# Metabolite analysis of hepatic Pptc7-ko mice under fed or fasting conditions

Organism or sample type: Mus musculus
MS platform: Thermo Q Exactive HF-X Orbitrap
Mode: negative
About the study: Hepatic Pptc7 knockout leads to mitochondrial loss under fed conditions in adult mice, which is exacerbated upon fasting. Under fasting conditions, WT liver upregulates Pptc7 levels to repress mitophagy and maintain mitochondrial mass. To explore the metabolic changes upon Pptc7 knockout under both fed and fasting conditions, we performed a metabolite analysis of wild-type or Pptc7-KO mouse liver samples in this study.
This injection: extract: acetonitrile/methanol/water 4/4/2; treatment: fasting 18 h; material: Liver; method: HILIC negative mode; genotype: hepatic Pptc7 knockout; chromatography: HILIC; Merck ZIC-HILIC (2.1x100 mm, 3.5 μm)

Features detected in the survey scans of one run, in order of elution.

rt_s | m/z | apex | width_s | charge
155 | 210.9310 | 9.4e5 | 22 | -
155 | 286.9117 | 5.8e5 | 23 | -
155 | 135.9700 | 2.8e6 | 5 | -
157 | 91.0291 | 1.1e6 | 17 | -
157 | 202.0326 | 1.7e6 | 15 | -
158 | 199.0581 | 1.4e6 | 19 | -
158 | 500.2674 | 8.1e5 | 26 | -
159 | 361.2018 | 2.7e6 | 16 | 1
159 | 555.2723 | 1.1e6 | 20 | -
159 | 285.2069 | 2.0e6 | 12 | 1
159 | 291.0207 | 1.1e6 | 18 | -
159 | 148.9692 | 6.7e5 | 40 | -
159 | 213.0430 | 6.2e5 | 20 | -
161 | 311.2226 | 6.3e5 | 12 | -
162 | 244.8968 | 9.6e5 | 20 | -
163 | 358.9174 | 5.9e5 | 21 | -
163 | 167.9309 | 6.2e5 | 34 | -
165 | 136.0064 | 5.7e6 | 20 | -
166 | 124.9705 | 7.2e5 | 57 | -
167 | 185.0060 | 9.1e5 | 18 | -
167 | 276.9686 | 1.9e6 | 23 | -
168 | 122.0213 | 6.4e5 | 22 | -
169 | 267.1600 | 2.1e6 | 17 | -
169 | 128.0165 | 1.6e6 | 39 | -
169 | 594.2718 | 8.9e5 | 30 | -
169 | 113.0210 | 7.3e5 | 16 | -
171 | 128.0091 | 7.0e5 | 12 | -
171 | 509.2886 | 8.4e5 | 25 | 1
172 | 116.9275 | 3.5e6 | 24 | -
173 | 91.0291 | 1.0e6 | 10 | -
173 | 253.1442 | 9.6e5 | 20 | -
174 | 386.2262 | 6.7e5 | 29 | -
176 | 200.1285 | 3.7e6 | 29 | -
176 | 157.0122 | 3.2e6 | 16 | 1
176 | 385.2230 | 3.0e6 | 29 | -
176 | 103.0390 | 2.2e6 | 7 | -
176 | 507.2724 | 1.6e6 | 24 | -
176 | 85.0033 | 2.0e6 | 13 | -
176 | 299.0370 | 1.3e6 | 25 | -
177 | 87.0077 | 1.6e6 | 16 | -
177 | 261.0240 | 8.6e5 | 15 | -
178 | 135.0031 | 7.8e5 | 4 | -
179 | 84.9501 | 3.5e6 | 35 | -
179 | 348.0764 | 1.3e6 | 14 | -
179 | 516.2813 | 8.7e5 | 2 | -
182 | 85.0033 | 2.1e6 | 4 | -
182 | 256.9771 | 8.8e5 | 20 | -
184 | 175.0239 | 1.1e6 | 21 | -
184 | 85.0032 | 2.1e6 | 3 | -
185 | 135.9699 | 2.8e6 | 7 | -
185 | 91.0291 | 1.2e6 | 6 | -
185 | 390.9450 | 7.1e5 | 25 | -
185 | 84.9501 | 3.5e6 | 5 | -
185 | 135.0011 | 1.1e6 | 17 | -
187 | 255.1598 | 8.3e5 | 19 | -
189 | 217.0337 | 5.7e6 | 25 | 1
190 | 136.0273 | 4.0e6 | 21 | -
190 | 220.0083 | 3.7e6 | 25 | -
190 | 483.0855 | 2.2e6 | 12 | -
190 | 371.2072 | 1.5e6 | 28 | -
190 | 308.9961 | 1.1e6 | 26 | -
190 | 122.0237 | 8.5e5 | 14 | -
190 | 375.0544 | 7.2e5 | 21 | -
190 | 672.3049 | 6.7e5 | 18 | -
190 | 309.0251 | 6.4e5 | 11 | -
190 | 115.0390 | 3.1e6 | 11 | -
192 | 94.9796 | 3.8e6 | 8 | -
192 | 84.9501 | 3.4e6 | 6 | -
192 | 85.0033 | 2.0e6 | 5 | -
192 | 82.0288 | 1.8e6 | 15 | -
192 | 116.0244 | 1.8e6 | 292 | -
192 | 91.0291 | 1.1e6 | 5 | -
193 | 140.0343 | 1.6e6 | 15 | -
193 | 122.0236 | 8.8e5 | 3 | -
193 | 417.0564 | 6.4e5 | 13 | -
194 | 308.0622 | 1.3e6 | 23 | -
194 | 119.9751 | 4.1e6 | 33 | -
195 | 122.0236 | 1.0e6 | 2 | -
196 | 333.0937 | 1.6e6 | 23 | -
196 | 204.0330 | 6.7e5 | 30 | -
198 | 135.9700 | 2.8e6 | 12 | -
198 | 279.0386 | 4.8e6 | 30 | 1
198 | 84.9501 | 3.7e6 | 45 | -
198 | 140.0344 | 2.5e6 | 10 | -
198 | 303.0287 | 2.4e6 | 11 | -
198 | 82.0287 | 2.3e6 | 7 | -
198 | 242.8158 | 1.6e6 | 7 | -
198 | 347.0468 | 1.3e6 | 12 | -
198 | 243.3046 | 1.2e6 | 8 | -
198 | 124.0063 | 9.3e5 | 28 | -
198 | 359.1094 | 7.4e5 | 12 | -
199 | 111.0190 | 5.8e6 | 26 | -
199 | 116.9275 | 4.8e6 | 100 | -
199 | 208.0279 | 4.5e6 | 29 | -
199 | 347.1092 | 2.4e6 | 13 | -
199 | 591.1167 | 1.0e6 | 7 | 1
199 | 416.1672 | 9.7e5 | 8 | 1
199 | 200.0558 | 3.9e6 | 16 | 1
199 | 509.1134 | 3.4e6 | 10 | 1
199 | 152.0344 | 2.6e6 | 20 | 1
199 | 331.0780 | 2.2e6 | 12 | 1
199 | 458.9834 | 1.4e6 | 11 | 1
199 | 328.0396 | 1.1e6 | 17 | -
199 | 244.0591 | 9.9e5 | 12 | -
199 | 462.9550 | 9.8e5 | 13 | 1
199 | 283.1911 | 9.5e5 | 17 | -
199 | 402.1514 | 8.0e5 | 12 | -
199 | 540.9862 | 7.0e5 | 8 | -
200 | 85.0033 | 2.2e6 | 32 | -
200 | 93.0084 | 1.5e6 | 97 | -
200 | 122.0237 | 1.3e6 | 7 | -
200 | 361.1250 | 1.1e6 | 26 | 1
200 | 440.9728 | 5.8e5 | 9 | -
200 | 286.0677 | 9.1e5 | 16 | -
201 | 407.0681 | 1.1e6 | 12 | -
201 | 91.0291 | 1.1e6 | 4 | -
201 | 341.0389 | 6.9e5 | 13 | -
201 | 385.0318 | 6.7e5 | 19 | -
201 | 327.0233 | 6.7e5 | 25 | -
201 | 82.0288 | 2.1e6 | 4 | -
203 | 210.0435 | 2.0e6 | 40 | -
204 | 186.1128 | 1.2e6 | 26 | -
204 | 245.0774 | 2.0e6 | 13 | 1
207 | 135.9700 | 2.9e6 | 11 | -
207 | 516.2881 | 2.3e6 | 3 | -
207 | 255.0885 | 8.5e5 | 15 | -
207 | 134.0463 | 2.7e6 | 43 | -
207 | 234.9285 | 1.0e6 | 30 | -
210 | 396.9305 | 9.6e5 | 43 | -
211 | 313.9307 | 1.2e6 | 32 | -
211 | 91.0291 | 1.1e6 | 8 | -
212 | 336.9094 | 1.2e6 | 73 | -
213 | 294.8878 | 2.6e6 | 36 | -
213 | 436.8568 | 9.9e5 | 40 | -
213 | 112.0506 | 2.0e6 | 24 | -
215 | 197.0424 | 1.3e6 | 19 | -
215 | 68.0131 | 1.3e6 | 125 | -
215 | 91.0291 | 1.1e6 | 5 | -
215 | 167.9309 | 6.3e5 | 21 | -
216 | 164.0569 | 9.0e5 | 19 | -
216 | 470.8278 | 7.2e5 | 32 | 1
216 | 474.8534 | 1.4e6 | 39 | -
217 | 516.8099 | 7.9e5 | 43 | -
217 | 376.8904 | 6.1e5 | 37 | -
218 | 312.8983 | 2.8e6 | 34 | -
218 | 414.8868 | 1.4e6 | 43 | 1
218 | 494.8280 | 1.3e6 | 31 | 1
218 | 244.8968 | 1.2e6 | 31 | -
218 | 392.8506 | 1.2e6 | 34 | -
218 | 305.0228 | 1.1e6 | 31 | -
218 | 512.8382 | 1.1e6 | 35 | -
218 | 572.8052 | 9.7e5 | 42 | 1
218 | 352.8575 | 8.1e5 | 31 | -
218 | 274.8799 | 7.2e5 | 33 | -
218 | 337.2359 | 7.0e5 | 32 | -
218 | 396.8761 | 6.1e5 | 35 | -
218 | 434.8610 | 5.5e6 | 42 | 1
218 | 131.0704 | 2.4e6 | 33 | -
218 | 375.8938 | 9.7e5 | 37 | -
218 | 294.9420 | 8.0e5 | 36 | -
218 | 534.8201 | 6.5e5 | 33 | 1
219 | 140.9854 | 3.5e6 | 18 | -
219 | 124.0006 | 2.1e6 | 140 | -
222 | 135.9700 | 3.0e6 | 23 | -
222 | 137.0347 | 1.2e6 | 32 | -
223 | 251.0783 | 9.9e5 | 27 | -
224 | 112.0394 | 2.0e6 | 11 | -
225 | 452.8169 | 7.4e5 | 42 | -
225 | 594.7875 | 7.0e5 | 43 | -
225 | 257.1755 | 2.0e6 | 19 | -
225 | 104.0424 | 1.9e6 | 17 | -
225 | 456.8431 | 6.7e5 | 43 | -
226 | 119.9751 | 3.6e6 | 34 | -
227 | 68.0131 | 1.2e6 | 214 | -
227 | 324.9912 | 6.0e5 | 27 | -
229 | 91.0290 | 1.1e6 | 3 | -
230 | 87.0077 | 2.2e6 | 9 | -
230 | 85.0033 | 2.1e6 | 9 | -
230 | 406.9396 | 1.2e6 | 22 | -
230 | 108.0193 | 4.7e6 | 26 | -
230 | 117.0448 | 3.8e6 | 13 | -
230 | 303.0593 | 1.9e6 | 23 | -
232 | 270.1246 | 6.8e5 | 14 | 1
233 | 150.9913 | 1.5e6 | 8 | -
234 | 210.1030 | 2.7e6 | 14 | -
237 | 111.0077 | 1.1e6 | 16 | -
237 | 129.0183 | 1.6e6 | 5 | -
238 | 151.0607 | 1.2e6 | 8 | -
239 | 129.0183 | 1.8e6 | 2 | -
241 | 151.1441 | 3.0e6 | 13 | 3
241 | 151.0606 | 1.3e6 | 2 | -
241 | 341.0151 | 1.1e6 | 23 | -
243 | 151.0581 | 1.4e6 | 11 | -
243 | 93.0084 | 1.3e6 | 16 | -
243 | 91.0291 | 1.1e6 | 6 | -
244 | 150.9914 | 1.5e6 | 13 | -
245 | 152.0225 | 4.8e6 | 27 | -
245 | 233.0290 | 3.5e6 | 29 | 1
245 | 228.0093 | 9.5e5 | 28 | -
245 | 151.0610 | 8.8e5 | 3 | -
245 | 277.0553 | 4.9e6 | 17 | 1
245 | 131.0704 | 2.5e6 | 18 | 1
245 | 206.0817 | 9.5e5 | 61 | -
245 | 688.2999 | 9.4e5 | 24 | -
245 | 666.3178 | 6.3e5 | 11 | -
246 | 85.0033 | 1.8e6 | 3 | -
246 | 103.0195 | 7.2e5 | 6 | -
247 | 85.9985 | 1.1e6 | 340 | -
247 | 135.9700 | 2.7e6 | 27 | -
248 | 103.0204 | 8.0e5 | 2 | -
249 | 111.0077 | 1.9e6 | 11 | 1
251 | 103.1081 | 5.9e5 | 4 | -
252 | 329.1902 | 5.4e6 | 57 | -
252 | 91.0291 | 1.0e6 | 9 | -
255 | 117.0547 | 2.9e6 | 22 | -
255 | 330.1937 | 1.0e6 | 47 | -
255 | 91.0291 | 9.4e5 | 4 | -
257 | 138.0551 | 1.3e6 | 57 | -
257 | 93.0084 | 1.3e6 | 15 | -
257 | 85.0284 | 9.0e5 | 17 | -
257 | 80.9158 | 8.0e5 | 4 | -
259 | 517.2837 | 1.1e6 | 33 | -
259 | 597.2902 | 7.5e5 | 33 | -
260 | 103.0196 | 1.5e6 | 7 | -
260 | 91.0291 | 1.2e6 | 5 | -
262 | 85.0033 | 2.2e6 | 20 | -
263 | 103.0589 | 1.6e6 | 11 | -
264 | 87.0441 | 1.4e6 | 45 | -
264 | 163.0059 | 6.7e5 | 53 | -
264 | 84.9501 | 3.1e6 | 16 | -
264 | 119.9750 | 3.0e6 | 79 | -
264 | 105.0432 | 2.0e6 | 15 | -
264 | 131.0340 | 1.3e6 | 48 | -
264 | 121.0284 | 8.6e5 | 65 | -
268 | 277.0050 | 5.5e6 | 56 | -
268 | 199.0273 | 3.6e6 | 56 | -
268 | 358.9541 | 2.6e6 | 49 | -
268 | 208.0279 | 1.5e6 | 26 | -
268 | 165.0185 | 1.2e6 | 49 | -
268 | 230.0722 | 1.1e6 | 44 | -
268 | 91.0291 | 9.8e5 | 4 | -
268 | 120.9954 | 7.9e5 | 47 | -
268 | 458.9128 | 6.3e5 | 45 | -
268 | 354.9823 | 8.9e5 | 41 | -
271 | 162.0413 | 1.0e6 | 27 | -
271 | 103.0197 | 1.7e6 | 15 | -
272 | 103.1060 | 3.4e6 | 29 | -
273 | 101.0234 | 1.6e6 | 35 | -
273 | 640.3137 | 1.2e6 | 27 | -
274 | 418.9215 | 9.6e5 | 42 | 1
274 | 102.9711 | 4.8e6 | 29 | 1
274 | 298.9869 | 7.6e5 | 48 | -
276 | 116.9275 | 3.6e6 | 5 | -
276 | 85.0033 | 2.0e6 | 13 | -
276 | 91.0291 | 1.1e6 | 9 | -
277 | 135.9700 | 2.6e6 | 14 | -
280 | 116.9275 | 3.5e6 | 12 | -
281 | 84.9501 | 3.0e6 | 4 | -
281 | 78.8723 | 1.4e6 | 16 | -
281 | 103.1082 | 1.2e6 | 25 | -
282 | 163.8956 | 1.8e6 | 20 | -
282 | 103.0203 | 1.5e6 | 10 | -
282 | 296.0701 | 1.0e6 | 46 | -
282 | 186.0457 | 7.7e5 | 58 | -
285 | 91.0291 | 1.1e6 | 11 | -
286 | 252.9350 | 3.5e6 | 20 | -
286 | 203.0490 | 6.1e5 | 19 | -
287 | 226.9959 | 2.3e6 | 172 | 1
287 | 165.8936 | 1.8e6 | 20 | -
287 | 169.8487 | 7.4e5 | 26 | -
287 | 154.8755 | 6.0e5 | 31 | -
287 | 135.9700 | 2.5e6 | 15 | -
287 | 85.0033 | 2.1e6 | 15 | -
287 | 124.0006 | 1.8e6 | 32 | -
288 | 254.9330 | 3.4e6 | 19 | 1
288 | 103.0204 | 1.5e6 | 6 | -
288 | 516.2812 | 1.1e6 | 6 | -
288 | 101.0234 | 1.6e6 | 8 | -
288 | 78.9627 | 1.1e6 | 16 | -
289 | 80.9623 | 1.3e6 | 16 | -
289 | 83.0128 | 1.1e6 | 49 | -
289 | 112.9869 | 4.2e6 | 69 | -
289 | 103.0580 | 1.6e6 | 19 | -
290 | 91.0290 | 1.0e6 | 2 | -
291 | 71.0127 | 4.1e6 | 50 | -
291 | 103.0197 | 1.4e6 | 4 | -
293 | 129.0183 | 5.9e6 | 173 | -
293 | 84.9501 | 3.1e6 | 3 | -
293 | 111.0077 | 4.2e6 | 86 | -
293 | 101.0234 | 1.5e6 | 32 | -
293 | 85.0284 | 1.3e6 | 52 | -
294 | 79.9563 | 1.1e6 | 13 | -
294 | 103.0589 | 1.1e6 | 3 | -
295 | 122.9747 | 1.6e6 | 17 | -
295 | 91.0291 | 1.1e6 | 5 | -
295 | 124.9870 | 7.0e5 | 48 | -
296 | 99.0077 | 5.4e6 | 76 | 1
296 | 145.0133 | 1.6e6 | 62 | -
296 | 79.9563 | 1.1e6 | 4 | -
296 | 167.0164 | 8.1e5 | 7 | -
296 | 174.0115 | 7.4e5 | 47 | -
296 | 255.0118 | 6.2e5 | 48 | -
297 | 103.0202 | 1.3e6 | 16 | -
297 | 347.0253 | 1.1e6 | 30 | -
298 | 228.9930 | 7.6e5 | 171 | -
300 | 93.0084 | 1.3e6 | 60 | -
300 | 79.9563 | 1.1e6 | 4 | -
301 | 91.0290 | 9.8e5 | 3 | -
302 | 85.0033 | 2.0e6 | 10 | -
303 | 103.0584 | 1.2e6 | 9 | -
304 | 167.0164 | 1.2e6 | 8 | -
306 | 292.0471 | 1.5e6 | 30 | -
306 | 91.0291 | 1.0e6 | 3 | -
306 | 116.9275 | 3.6e6 | 21 | -
306 | 165.8778 | 2.3e6 | 15 | -
306 | 166.1543 | 1.9e6 | 15 | -
307 | 79.9563 | 1.5e6 | 6 | -
308 | 84.9501 | 3.3e6 | 17 | -
309 | 91.0291 | 1.1e6 | 3 | -
309 | 358.0448 | 6.0e5 | 34 | -
310 | 135.9700 | 2.5e6 | 19 | -
311 | 85.0033 | 1.8e6 | 7 | -
312 | 91.0291 | 9.4e5 | 4 | -
312 | 267.1083 | 3.1e6 | 29 | 1
312 | 244.8968 | 1.3e6 | 67 | -
313 | 248.0206 | 1.3e6 | 41 | -
315 | 135.9700 | 2.8e6 | 9 | -
315 | 79.9562 | 1.7e6 | 3 | -
315 | 167.0165 | 1.5e6 | 14 | -
315 | 223.0275 | 1.4e6 | 18 | -
315 | 255.1598 | 1.0e6 | 28 | -
315 | 315.1744 | 8.3e5 | 17 | -
316 | 163.0604 | 4.5e6 | 20 | 1
316 | 301.0050 | 2.0e6 | 18 | -
316 | 250.9952 | 1.9e6 | 42 | -
316 | 168.0211 | 1.9e6 | 41 | -
317 | 226.0563 | 1.9e6 | 19 | -
317 | 206.0664 | 1.9e6 | 21 | -
318 | 79.9563 | 1.6e6 | 8 | -
318 | 165.9764 | 8.3e5 | 15 | -
319 | 165.9789 | 1.1e6 | 18 | -
319 | 199.0371 | 7.9e5 | 20 | -
320 | 91.0291 | 1.1e6 | 7 | -
320 | 116.9275 | 3.5e6 | 42 | -
321 | 167.0164 | 1.4e6 | 8 | -
322 | 106.9798 | 1.4e6 | 45 | -
323 | 130.0863 | 7.1e5 | 21 | -
324 | 85.0033 | 1.9e6 | 13 | -
325 | 166.0534 | 7.5e5 | 5 | -
325 | 166.1586 | 6.6e5 | 7 | -
326 | 79.9563 | 1.4e6 | 6 | -
327 | 166.0569 | 6.4e5 | 10 | -
328 | 91.0291 | 1.1e6 | 5 | -
329 | 85.0032 | 1.8e6 | 3 | -
331 | 135.9700 | 2.8e6 | 14 | -
331 | 122.9747 | 1.4e6 | 47 | -
331 | 93.0083 | 1.2e6 | 3 | -
331 | 79.9563 | 1.2e6 | 3 | -
334 | 124.0006 | 1.7e6 | 29 | -
334 | 79.9562 | 1.2e6 | 2 | -
337 | 116.0244 | 1.9e6 | 21 | 1
337 | 91.0291 | 1.2e6 | 3 | -
337 | 135.9700 | 2.9e6 | 6 | -
338 | 124.0006 | 1.8e6 | 41 | -
338 | 79.9563 | 9.3e5 | 11 | -
338 | 167.0164 | 6.4e5 | 4 | -
340 | 119.9750 | 2.7e6 | 12 | -
340 | 774.5439 | 9.1e5 | 20 | -
340 | 772.5283 | 6.8e5 | 14 | -
341 | 91.0291 | 1.1e6 | 7 | -
342 | 85.0033 | 2.0e6 | 13 | -
345 | 84.9501 | 3.3e6 | 28 | -
347 | 177.0396 | 2.3e6 | 19 | 1
347 | 136.9902 | 1.4e6 | 17 | -
348 | 135.9700 | 2.7e6 | 19 | -
348 | 93.0084 | 1.2e6 | 16 | -
349 | 119.9750 | 2.5e6 | 10 | -
349 | 85.0033 | 2.2e6 | 29 | -
349 | 91.0291 | 1.1e6 | 5 | -
349 | 192.0659 | 6.2e5 | 45 | -
349 | 723.4785 | 1.3e6 | 26 | 2
349 | 750.5436 | 9.8e5 | 21 | 1
355 | 746.5132 | 2.7e6 | 20 | -
355 | 116.0243 | 1.7e6 | 10 | -
355 | 91.0291 | 1.1e6 | 12 | -
357 | 747.5165 | 1.4e6 | 20 | -
357 | 748.5276 | 1.2e6 | 39 | -
359 | 151.0252 | 2.4e6 | 35 | 1
360 | 116.9275 | 3.0e6 | 8 | -
360 | 135.9700 | 2.7e6 | 7 | -
361 | 724.4842 | 9.8e5 | 35 | 2
362 | 722.5131 | 3.0e6 | 18 | 1
362 | 516.2884 | 2.7e6 | 54 | -
362 | 870.5264 | 9.9e5 | 23 | -
362 | 137.9856 | 9.4e5 | 238 | -
362 | 530.2789 | 8.1e5 | 47 | -
363 | 116.0244 | 1.7e6 | 6 | 1
364 | 162.9390 | 1.1e6 | 274 | -
365 | 93.0084 | 1.3e6 | 20 | -
366 | 158.0813 | 5.1e6 | 73 | 1
